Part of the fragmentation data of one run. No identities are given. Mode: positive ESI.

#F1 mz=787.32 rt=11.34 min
87.0441 5
371.1627 100
372.1659 20
719.3355 41
720.3396 19

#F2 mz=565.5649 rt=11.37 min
281.2946 31
282.2778 100
283.2819 21
299.3049 23
300.3088 5
309.3254 33
310.3087 93
311.3129 24
327.3367 20
328.3404 6
371.1628 12
372.1669 6
565.5650 11

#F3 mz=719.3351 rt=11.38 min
371.1627 100
372.1660 23
719.3366 24

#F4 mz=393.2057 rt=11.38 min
89.0420 4
116.0528 73
117.0565 4
172.1154 100
173.1190 11
204.0875 23

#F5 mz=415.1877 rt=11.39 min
116.0528 100
117.0565 6
119.0854 13
135.0803 5
172.1154 100
173.1189 11
300.1419 4
374.1640 12
415.1878 78

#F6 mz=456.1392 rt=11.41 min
116.0527 5
172.1153 4
177.1273 5
371.1628 100
372.1657 32
374.1625 6
415.1875 7

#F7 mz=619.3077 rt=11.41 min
142.9383 1
154.1226 3
171.1493 2
195.0603 1
239.0862 1
307.2375 2
499.3593 14
500.3635 5
539.3514 1
619.3091 100

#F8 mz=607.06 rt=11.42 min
87.0442 7
142.1593 5
371.1628 100
372.1658 24
439.1498 5
561.3754 5

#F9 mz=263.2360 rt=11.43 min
79.0546 5
81.0700 68
83.0856 10
91.0539 4
93.0699 20
95.0855 53
96.0888 4
97.1014 4
99.0809 3
105.0698 4
107.0854 5
109.1012 36
119.0854 10
121.1010 14
123.1166 21
125.0947 3
133.1010 12
135.1166 10
147.1167 11
149.1328 9
161.1326 8
163.1481 4
165.1631 4
222.1839 5
222.9756 3
245.2262 33
246.2292 11
263.2365 100

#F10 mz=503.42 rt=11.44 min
87.0439 2
89.0595 4
90.0699 2
90.9766 3
123.0531 2
222.1474 4
283.0945 2
302.2442 2
304.2599 4
336.2336 2
407.3368 4
457.2761 3
467.2731 2
467.8283 2
471.3943 4
503.4210 100

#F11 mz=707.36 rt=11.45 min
128.9522 2
147.8488 1
210.9775 2
371.1623 36
372.1664 12
587.4120 12
588.4147 7
707.3604 100

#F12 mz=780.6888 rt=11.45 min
87.0440 12
371.1630 6
372.1644 2
499.4232 41
500.4266 14
780.6946 100

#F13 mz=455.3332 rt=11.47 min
371.1628 77
373.1630 11
455.3336 100

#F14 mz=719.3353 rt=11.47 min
371.1629 100
372.1660 24
719.3355 26

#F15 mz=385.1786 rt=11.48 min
80.9483 2
83.0855 2
90.9769 2
95.0854 3
107.9668 21
253.9722 2
324.3257 42
325.3302 13
368.3890 9
385.1794 100

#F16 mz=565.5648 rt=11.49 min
90.9767 20
158.9642 20
226.9517 35
281.2946 31
282.2781 100
283.2823 21
299.3045 22
309.3255 30
310.2806 4
310.3089 86
311.3128 22
327.3360 19
328.3400 4
371.1622 14
372.1674 4
565.5667 12

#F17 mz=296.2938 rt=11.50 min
81.0701 38
83.0855 57
85.1012 12
90.9768 31
91.9805 7
93.0701 9
95.0856 30
97.1012 44
100.0758 26
109.1014 21
111.1169 26
114.0911 14
121.1012 13
123.1169 23
125.0959 7
128.1069 11
135.1166 26
137.1325 8
149.1323 14
161.0188 11
163.1484 9
254.1402 10
255.1401 8
256.2632 36
261.2578 37
262.2606 7
279.2681 36
296.2942 100

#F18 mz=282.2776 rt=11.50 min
81.0699 9
83.0857 20
85.1013 12
95.0855 17
97.1013 18
100.0756 6
107.0857 6
107.9668 5
109.1010 8
111.1168 10
114.0916 7
121.1012 8
123.1167 6
128.1068 5
129.9873 13
135.1169 11
149.1324 6
242.2843 100
247.2421 13
265.2515 11
282.2769 50

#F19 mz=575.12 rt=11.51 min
371.1628 100
372.1660 27
439.1506 22
440.1536 6

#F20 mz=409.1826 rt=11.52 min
89.0420 4
116.0529 74
117.0565 4
172.1155 100
173.1190 13
204.0877 21

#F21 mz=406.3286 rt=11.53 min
360.3237 82
361.3271 31
406.3290 100

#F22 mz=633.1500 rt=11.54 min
80.9479 4
87.0440 3
90.9767 10
109.1008 3
371.1627 65
372.1647 16
429.1213 5
439.1518 10
470.3502 4
633.1508 100

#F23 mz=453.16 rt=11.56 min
371.1629 100
372.1662 26
385.1786 27
386.1816 8

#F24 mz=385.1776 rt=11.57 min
97.1009 1
107.9668 4
175.1469 1
232.7647 1
245.2239 1
292.2157 1
315.3247 1
324.3264 20
325.3292 5
368.3894 2
385.1785 100

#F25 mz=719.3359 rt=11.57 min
371.1628 100
372.1660 22
719.3364 27

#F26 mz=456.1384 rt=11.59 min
142.9385 7
184.8890 9
252.8775 4
371.1629 100
372.1666 27
374.1668 5

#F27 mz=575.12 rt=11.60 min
371.1628 100
372.1662 27
439.1501 22
440.1532 8

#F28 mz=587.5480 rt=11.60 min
90.9767 1
226.9521 1
385.1783 16
385.2259 1
453.1636 3
587.5488 100

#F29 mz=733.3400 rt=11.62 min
90.9767 11
158.9643 13
226.9509 26
371.1624 100
372.1662 23
385.1788 81
386.1830 16

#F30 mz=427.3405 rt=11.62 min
90.9766 6
95.0854 4
377.3434 6
385.1780 8
386.1818 66
387.1785 26
427.3437 100

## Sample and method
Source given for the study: environmental samples
MS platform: Q Exactive
Preparation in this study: Seawater extracted on PPL solid-phase cartridges, eluted with methanol; LC-MS/MS in positive mode on a Q Exactive.
Extract: PPL solid-phase extraction
Method: positive mode
Material: seawater dissolved organic matter
Title: Marine DOM Hawaii K-Bay Survey
